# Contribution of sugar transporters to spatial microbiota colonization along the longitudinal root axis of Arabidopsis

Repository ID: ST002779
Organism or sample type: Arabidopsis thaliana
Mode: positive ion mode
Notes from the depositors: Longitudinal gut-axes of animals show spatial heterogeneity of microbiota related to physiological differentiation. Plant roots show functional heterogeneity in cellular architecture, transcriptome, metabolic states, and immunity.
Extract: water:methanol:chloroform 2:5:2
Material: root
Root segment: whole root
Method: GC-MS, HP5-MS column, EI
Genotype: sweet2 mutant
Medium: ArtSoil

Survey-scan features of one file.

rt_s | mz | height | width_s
966 | 334.1 | 2.4e3 | 4
966 | 321.1 | 5.0e3 | 5
966 | 89.0 | 2.3e3 | 8
966 | 117.0 | 1.2e4 | 5
966 | 133.0 | 1.2e4 | 5
966 | 331.1 | 9.1e3 | 3
966 | 249.0 | 6.4e3 | 4
966 | 306.1 | 4.8e3 | 5
966 | 190.0 | 2.6e3 | 7
966 | 287.0 | 2.2e3 | 4
966 | 161.0 | 2.2e3 | 4
966 | 106.0 | 1.9e3 | 14
966 | 189.0 | 1.1e4 | 4
966 | 206.1 | 8.8e3 | 4
966 | 305.1 | 8.3e3 | 4
966 | 220.1 | 6.6e3 | 2
966 | 157.0 | 6.3e3 | 5
966 | 229.1 | 6.1e3 | 3
966 | 203.0 | 4.0e3 | 2
966 | 291.1 | 3.5e3 | 6
966 | 145.0 | 2.8e3 | 3
966 | 230.1 | 2.7e3 | 9
966 | 247.0 | 2.2e3 | 3
966 | 222.0 | 2.1e3 | 3
966 | 177.0 | 2.0e3 | 2
966 | 150.0 | 1.9e3 | 12
966 | 255.0 | 1.6e3 | 4
966 | 293.1 | 1.6e3 | 4
966 | 243.1 | 1.4e4 | 2
966 | 191.1 | 1.4e4 | 3
966 | 219.1 | 1.3e4 | 5
966 | 231.1 | 6.1e3 | 2
966 | 221.0 | 5.6e3 | 5
966 | 143.0 | 5.3e3 | 4
966 | 245.1 | 4.6e3 | 2
966 | 163.0 | 4.4e3 | 3
966 | 332.1 | 4.3e3 | 2
966 | 155.0 | 2.8e3 | 3
966 | 333.1 | 2.5e3 | 3
966 | 451.2 | 1.9e3 | 2
966 | 151.0 | 1.7e3 | 1
967 | 232.0 | 1.9e3 | 3
969 | 289.1 | 1.9e3 | 2
969 | 288.0 | 1.6e3 | 2
970 | 327.2 | 1.7e3 | 2
974 | 456.2 | 4.7e3 | 2
974 | 321.1 | 6.4e3 | 2
974 | 161.0 | 1.9e3 | 2
974 | 382.1 | 1.9e3 | 2
974 | 419.1 | 1.8e3 | 2
974 | 104.0 | 1.6e3 | 2
975 | 129.0 | 1.2e4 | 2
975 | 133.0 | 1.1e4 | 2
975 | 221.1 | 1.1e4 | 3
975 | 432.2 | 1.0e4 | 2
975 | 103.0 | 1.0e4 | 2
975 | 320.1 | 9.8e3 | 2
975 | 367.2 | 9.1e3 | 2
975 | 433.2 | 8.9e3 | 2
975 | 291.1 | 7.5e3 | 2
975 | 205.1 | 5.8e3 | 2
975 | 441.2 | 5.1e3 | 2
975 | 434.2 | 4.3e3 | 2
975 | 507.2 | 4.2e3 | 2
975 | 292.1 | 2.8e3 | 2
975 | 143.0 | 2.8e3 | 2
975 | 130.0 | 2.7e3 | 2
975 | 243.0 | 2.6e3 | 2
975 | 230.1 | 2.5e3 | 2
975 | 343.1 | 2.4e3 | 2
975 | 203.0 | 2.0e3 | 2
975 | 177.0 | 1.9e3 | 2
975 | 157.0 | 1.7e3 | 2
975 | 393.2 | 5.4e3 | 2
975 | 293.1 | 4.4e3 | 2
975 | 189.0 | 3.0e3 | 2
975 | 206.0 | 2.5e3 | 2
975 | 190.1 | 2.4e3 | 2
975 | 231.1 | 1.8e3 | 2
976 | 295.0 | 1.8e3 | 2
976 | 355.1 | 1.4e4 | 2
976 | 281.0 | 8.2e3 | 2
976 | 356.0 | 6.2e3 | 2
976 | 357.0 | 3.8e3 | 2
976 | 282.0 | 2.8e3 | 2
976 | 429.1 | 2.7e3 | 2
976 | 341.0 | 2.6e3 | 3
976 | 415.0 | 2.1e3 | 2
976 | 283.0 | 1.9e3 | 2
976 | 233.0 | 4.5e3 | 2
976 | 232.1 | 1.2e4 | 2
976 | 358.1 | 6.7e3 | 2
981 | 117.0 | 4.8e3 | 2
981 | 327.2 | 4.0e3 | 2
981 | 132.0 | 2.8e3 | 2
982 | 328.2 | 1.7e3 | 1
982 | 145.0 | 1.6e3 | 2
982 | 66.9 | 1.6e3 | 16
985 | 361.1 | 4.0e3 | 2
986 | 205.1 | 1.1e4 | 2
